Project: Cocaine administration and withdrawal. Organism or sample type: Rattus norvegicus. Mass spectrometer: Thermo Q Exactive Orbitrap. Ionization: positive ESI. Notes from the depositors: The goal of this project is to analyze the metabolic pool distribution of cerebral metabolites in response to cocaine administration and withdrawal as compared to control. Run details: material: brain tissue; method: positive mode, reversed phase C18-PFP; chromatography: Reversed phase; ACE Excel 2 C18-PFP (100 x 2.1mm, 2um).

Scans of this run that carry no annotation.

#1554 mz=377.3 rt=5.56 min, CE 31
167.4	45
169.0	59
209.2	72
285.3	123
291.0	61
308.3	62
319.1	58
321.0	181
322.1	174
331.3	72
339.0	174
345.2	432
346.4	218
347.1	275
356.9	109
359.2	838
360.2	999
373.4	78

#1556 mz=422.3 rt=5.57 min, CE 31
173.1	20
203.2	29
211.1	20
213.2	24
215.3	30
239.2	20
295.2	140
313.2	269
317.4	27
321.2	30
387.3	55
389.3	35
390.3	25
391.2	21
403.5	32
405.4	999

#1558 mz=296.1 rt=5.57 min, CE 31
109.1	23
165.1	20
223.3	21
243.2	97
261.3	112
279.2	999

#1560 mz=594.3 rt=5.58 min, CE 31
215.7	39
216.8	123
227.0	24
288.8	665
360.2	43
361.0	198
431.9	56
433.0	201
504.1	36
504.9	138
560.4	40
561.4	185
562.5	25
563.4	51
575.0	33
576.4	164
577.0	999

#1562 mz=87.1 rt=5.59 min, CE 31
55.1	999
57.1	91
69.1	678
87.2	24

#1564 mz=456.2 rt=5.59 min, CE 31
423.2	36
425.2	43
437.3	24
439.1	999

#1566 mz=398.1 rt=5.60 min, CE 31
167.0	98
187.1	126
257.1	74
267.0	285
269.2	82
271.5	166
273.3	81
277.3	94
279.2	110
285.4	126
287.2	88
293.4	471
297.2	121
309.4	166
311.1	138
326.7	206
337.2	236
339.4	163
340.5	143
341.3	140
351.2	229
353.2	251
355.4	77
361.4	94
365.2	999
366.3	324
367.2	563
368.6	113
370.5	255
371.2	305
379.3	749
380.4	258
381.3	445
382.4	73
384.1	86
398.4	245

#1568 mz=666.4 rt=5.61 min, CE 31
216.1	38
216.9	123
288.8	855
360.4	114
361.0	239
367.3	22
399.2	29
411.3	30
417.2	23
431.2	318
432.5	146
433.1	228
503.0	20
504.0	36
504.9	293
576.4	57
577.1	120
621.5	38
635.5	42
639.4	43
647.5	55
648.4	141
649.1	999

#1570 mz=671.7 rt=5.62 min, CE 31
259.1	91
291.0	146
302.1	159
303.3	999
309.2	74
342.9	92
353.2	167
367.3	889
370.4	83
373.4	218
416.4	70
425.1	78
436.0	228
437.2	140
475.6	123
485.5	109
486.3	89
506.3	99
556.1	107
568.9	134
586.7	83
596.3	210
599.6	295
603.4	113
610.7	72
620.3	163
621.3	132
625.7	110
628.5	139
638.4	106
639.6	87
640.5	74
647.8	128
652.4	218
653.3	473
671.7	78

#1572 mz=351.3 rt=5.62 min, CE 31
121.1	81
135.1	132
141.3	91
156.2	76
171.6	572
177.3	140
195.2	97
207.1	100
211.3	100
215.1	84
216.2	118
220.9	123
233.8	84
237.2	96
241.1	81
243.5	80
253.5	80
255.1	96
259.2	77
265.1	75
267.3	117
275.1	124
276.1	80
287.0	152
291.4	77
301.2	124
304.1	88
306.2	183
307.5	111
315.6	148
317.5	98
319.3	395
320.8	173
322.6	161
333.2	999
335.5	101

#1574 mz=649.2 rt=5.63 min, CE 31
321.4	144
343.2	85
344.3	154
365.5	52
367.4	129
373.2	71
391.6	41
393.3	145
394.4	53
395.1	103
526.5	87
535.5	51
561.4	47
570.2	63
575.8	43
582.3	58
584.5	41
586.8	94
587.6	84
589.3	89
591.2	52
602.5	44
604.5	70
613.5	92
615.5	78
616.5	178
617.4	121
618.4	80
619.5	63
620.9	58
625.8	45
629.4	122
630.8	214
632.0	84
637.1	40
647.6	999

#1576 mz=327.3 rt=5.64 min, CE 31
117.2	106
119.1	132
137.2	155
157.2	131
161.2	108
164.3	248
180.6	148
181.3	136
191.1	106
193.4	186
194.3	128
195.0	164
197.0	127
199.1	193
200.9	233
203.1	168
204.1	186
213.1	145
217.3	233
228.1	106
230.2	145
233.3	152
243.1	219
250.1	142
251.0	229
253.0	135
267.2	251
269.8	200
270.8	185
277.3	313
286.2	207
294.8	999
307.2	120
308.1	139
309.3	639
310.3	989

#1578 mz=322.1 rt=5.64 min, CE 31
121.1	23
135.2	32
137.2	22
149.1	30
161.1	34
163.2	28
167.1	25
177.2	30
193.2	20
203.2	29
207.2	52
209.2	25
217.2	20
221.2	95
223.2	28
235.3	43
259.2	22
269.2	92
287.3	124
305.3	999

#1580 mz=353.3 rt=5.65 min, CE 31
110.2	30
133.1	49
140.6	52
146.9	37
172.1	213
173.1	999
183.3	33
208.3	241
209.1	894
218.3	33
222.1	44
237.2	82
242.2	35
244.1	91
245.0	246
247.5	67
249.4	46
251.1	67
275.2	76
291.2	47
293.3	74
297.1	49
298.2	56
306.3	55
307.2	37
308.3	49
310.2	55
311.4	310
312.4	62
317.4	106
320.6	91
321.3	244
324.2	30
334.1	75
335.4	218
336.3	46

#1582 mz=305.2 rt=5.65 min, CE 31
93.1	46
95.1	58
107.2	44
109.1	44
121.2	134
135.2	138
137.2	62
147.1	67
149.2	111
151.2	77
161.1	84
163.2	133
167.1	95
171.2	67
175.2	87
177.1	129
179.2	60
181.2	51
185.2	61
189.2	117
191.2	128
193.1	116
199.2	51
203.2	202
205.1	94
207.2	317
209.3	69
217.1	75
221.1	709
223.3	112
235.3	322
245.2	127
249.2	128
259.3	175
269.3	412
287.2	999

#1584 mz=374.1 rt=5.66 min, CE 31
339.3	266
357.1	999

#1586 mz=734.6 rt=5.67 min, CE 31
251.2	154
275.7	181
349.3	324
350.6	245
356.4	172
365.0	170
367.3	231
373.3	165
377.2	263
451.5	177
463.5	256
471.5	168
477.2	206
547.3	250
565.2	187
589.6	286
605.6	191
615.8	211
633.4	173
644.6	318
650.7	156
659.7	299
660.6	280
670.4	233
675.4	215
677.4	267
687.8	284
689.7	201
690.8	241
701.5	999
702.5	556
703.5	519
707.4	196
715.6	938
716.6	865
717.4	210

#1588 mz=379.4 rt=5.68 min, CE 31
131.3	57
143.5	62
145.1	31
175.2	99
215.7	71
216.5	31
225.4	62
269.7	54
335.1	48
346.5	170
351.6	124
361.0	999
362.1	179

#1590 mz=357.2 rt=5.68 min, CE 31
121.2	27
135.3	32
149.2	26
199.2	33
247.3	352
265.2	999
283.1	599
338.8	67
339.4	699

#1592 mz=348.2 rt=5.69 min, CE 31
119.2	49
121.1	75
133.1	74
135.2	78
145.2	42
147.2	73
149.2	93
161.2	161
163.2	56
173.2	38
175.2	133
177.2	45
187.1	52
189.2	160
195.1	46
201.2	45
203.2	129
207.2	53
209.2	95
211.2	46
215.2	43
217.2	67
221.2	102
223.3	67
229.2	58
235.2	78
247.2	111
249.2	123
251.2	37
261.3	106
275.2	83
285.2	56
289.4	39
295.3	57
313.3	89
331.3	999

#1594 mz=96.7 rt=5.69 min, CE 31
55.0	452
67.4	172
69.2	999
79.1	248

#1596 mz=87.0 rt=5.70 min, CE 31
55.1	999
57.1	95
69.1	522

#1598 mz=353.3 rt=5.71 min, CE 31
123.3	188
151.0	97
155.4	104
161.2	87
167.1	105
178.3	95
179.2	123
183.3	85
193.2	96
195.1	175
201.3	98
216.0	89
217.4	233
219.2	150
235.2	99
236.9	146
239.1	114
251.1	110
261.2	179
268.2	124
282.7	102
284.6	111
291.3	106
292.2	137
301.2	85
302.6	116
306.5	162
307.4	94
320.0	87
321.2	323
323.0	232
334.2	153
335.3	999
336.5	130
338.4	170
351.4	120

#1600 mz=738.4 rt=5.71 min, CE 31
216.7	27
288.3	124
289.0	999
360.2	142
361.0	328
431.1	36
432.2	155
433.1	405
502.8	26
503.7	43
504.9	480
575.7	57
576.4	38
577.1	231
595.4	21
596.4	30
648.3	60
649.0	187
720.2	120
721.1	959

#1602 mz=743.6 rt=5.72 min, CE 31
314.1	151
374.5	125
375.4	264
387.1	113
410.4	131
434.6	375
469.5	127
481.4	112
483.5	126
507.7	212
508.6	131
551.6	120
579.5	249
595.6	151
615.5	124
621.4	110
627.6	125
665.5	258
668.8	109
672.3	179
678.3	113
680.7	112
682.3	187
683.6	144
693.1	234
698.4	157
707.6	196
710.6	232
711.6	619
712.7	194
721.9	200
722.8	110
724.7	408
725.4	999
726.9	406
743.8	132

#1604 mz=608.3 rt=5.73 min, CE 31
327.2	22
339.2	64
547.4	71
551.2	51
559.4	141
574.4	26
575.2	39
577.3	27
589.2	132
590.4	299
591.3	999

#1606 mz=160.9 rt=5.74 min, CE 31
114.1	23
117.0	76
119.1	33
128.2	134
129.1	999
133.2	43
142.1	32
143.1	100
144.1	24

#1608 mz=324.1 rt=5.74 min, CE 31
123.1	29
151.2	32
165.1	23
179.2	28
193.2	39
205.1	31
207.3	32
209.3	36
223.1	38
237.1	20
251.4	22
271.3	85
281.1	20
289.2	114
291.2	22
297.0	20
305.2	42
307.3	999

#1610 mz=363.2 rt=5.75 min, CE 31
157.1	93
171.0	277
185.1	166
193.2	36
197.0	48
199.1	115
209.2	63
211.1	999
213.1	429
221.0	37
225.0	87
227.1	68
235.1	38
237.0	44
239.2	45
241.0	36
247.1	44
249.2	44
251.1	84
252.6	39
253.2	70
261.1	71
263.0	45
265.0	354
267.1	970
269.1	54
275.1	36
277.2	35
279.2	67
281.1	39
293.2	69
305.2	48
307.1	127
321.2	46
345.1	135
358.3	52

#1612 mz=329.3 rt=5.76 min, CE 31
133.4	272
151.1	460
175.1	487
179.2	349
185.2	354
187.2	388
189.2	344
190.7	354
199.2	710
203.2	336
204.9	357
213.2	356
215.1	272
219.1	362
227.1	382
228.5	303
231.1	374
248.2	294
253.0	412
255.2	525
257.1	366
259.3	766
273.2	672
281.3	999
283.3	359
295.2	288
296.3	341
297.2	935
301.2	584
310.4	443
311.2	834
312.3	450
325.6	431
327.0	598
327.7	445
329.2	674

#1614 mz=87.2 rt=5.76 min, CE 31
55.0	999
57.1	90
69.2	460

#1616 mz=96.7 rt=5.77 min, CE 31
55.3	297
67.1	445
68.0	162
68.8	999
80.0	192

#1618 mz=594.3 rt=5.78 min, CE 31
216.0	38
216.9	89
288.9	536
309.5	54
310.5	32
337.3	29
360.8	177
431.8	27
432.9	181
504.4	41
505.2	98
533.3	22
535.3	98
543.6	31
560.8	70
561.5	238
562.4	101
563.4	48
575.6	75
577.0	999

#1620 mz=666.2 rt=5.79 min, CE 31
209.3	60
248.9	68
255.0	71
281.2	145
283.0	72
296.7	94
335.1	83
339.0	64
345.3	594
346.2	145
353.3	103
381.4	62
409.3	339
421.5	55
437.6	56
549.4	84
551.7	65
553.5	73
577.4	121
591.0	114
591.8	75
603.8	199
605.0	446
608.4	85
609.3	150
619.2	62
621.7	83
623.4	119
633.4	999
634.5	227
635.7	195
638.2	55
646.7	133
647.6	353
648.6	222
665.8	102

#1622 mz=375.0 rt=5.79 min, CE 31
135.2	84
185.2	74
211.1	72
213.1	72
229.3	117
244.7	67
247.3	69
248.3	63
254.9	71
263.1	103
270.3	104
276.3	91
279.3	68
285.3	62
299.2	74
303.3	73
305.1	125
311.9	97
313.2	311
315.3	349
316.3	116
317.1	173
319.1	235
325.3	175
328.5	148
329.3	186
330.7	83
342.2	733
343.2	998
346.6	59
347.3	60
357.1	999
358.1	377
359.3	87
360.8	307
375.1	180

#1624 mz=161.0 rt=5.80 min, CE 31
114.1	23
117.1	64
128.1	72
129.0	999
133.1	20
142.1	32
143.0	59
144.1	36

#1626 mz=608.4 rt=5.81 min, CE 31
271.2	48
327.3	23
329.2	27
337.2	34
351.3	20
357.2	37
359.4	44
558.8	52
559.5	110
574.7	25
575.4	46
576.5	32
577.5	25
589.1	139
590.2	327
591.1	999

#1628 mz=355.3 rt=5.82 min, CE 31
103.2	193
109.0	144
127.1	132
174.5	189
190.4	260
195.3	166
199.1	151
201.1	158
210.1	320
215.3	204
219.3	199
232.5	123
239.3	142
241.3	168
256.4	181
265.2	308
267.1	207
279.4	273
280.2	376
281.4	142
284.6	177
291.6	143
294.6	264
295.3	148
305.3	329
309.5	236
313.2	268
321.2	151
322.2	719
323.2	999
327.4	135
328.3	271
336.4	159
337.4	629
338.2	187
341.2	232

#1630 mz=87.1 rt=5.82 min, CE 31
55.1	999
57.1	116
69.2	499
87.1	24

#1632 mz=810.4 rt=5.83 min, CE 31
288.3	110
289.0	884
360.8	491
432.0	165
432.9	472
504.1	107
504.8	483
505.4	88
506.5	91
551.8	79
552.5	79
576.3	138
577.0	350
625.6	131
647.1	205
648.6	135
649.3	161
691.9	79
704.6	84
720.6	177
721.6	224
722.5	99
729.5	80
749.4	415
750.4	317
751.5	269
759.4	107
760.4	100
765.4	83
773.2	93
775.8	136
776.9	297
777.9	230
790.9	287
791.9	269
793.0	999
